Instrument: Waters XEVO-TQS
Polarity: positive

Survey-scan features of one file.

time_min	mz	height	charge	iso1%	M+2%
7.22	464.721	6.7e7	-	-	-
7.22	465.169	6.7e7	-	-	-
7.22	462.800	6.7e7	-	-	-
7.22	462.544	6.6e7	-	-	-
7.22	464.849	6.6e7	-	-	-
7.22	462.992	6.6e7	-	-	-
7.22	464.529	6.5e7	-	-	-
7.22	464.465	6.1e7	-	-	-
7.22	463.184	5.8e7	-	-	-
7.22	463.376	5.5e7	-	-	-
7.22	462.480	4.9e7	-	-	-
7.22	279.489	4.0e7	-	-	-
7.26	253.748	1.3e8	-	-	-
7.26	363.496	1.3e8	-	-	-
7.26	634.699	1.3e8	-	-	-
7.26	253.620	1.3e8	-	-	-
7.26	254.389	1.3e8	-	-	-
7.26	634.379	1.3e8	-	-	-
7.26	634.443	1.3e8	-	-	-
7.26	634.507	1.3e8	-	-	-
7.26	253.684	1.3e8	-	-	-
7.26	634.315	1.3e8	-	-	-
7.26	634.635	1.3e8	-	-	-
7.26	634.123	1.3e8	-	-	-
7.26	254.453	1.3e8	-	-	-
7.26	634.251	1.3e8	-	-	-
7.26	358.245	1.3e8	-	-	-
7.26	363.560	1.3e8	-	-	-
7.26	252.532	1.3e8	-	-	-
7.26	253.556	1.2e8	-	-	-
7.26	253.492	1.2e8	-	-	-
7.26	363.624	1.1e8	-	-	-
7.26	358.181	1.1e8	-	-	-
7.26	251.443	1.0e8	-	-	-
7.26	766.131	8.3e7	-	-	-
7.26	766.195	8.0e7	-	-	-
7.26	766.323	7.5e7	-	-	-
7.26	703.072	5.5e7	-	-	-
7.26	703.777	4.6e7	-	-	-
7.29	546.414	1.3e8	-	-	-
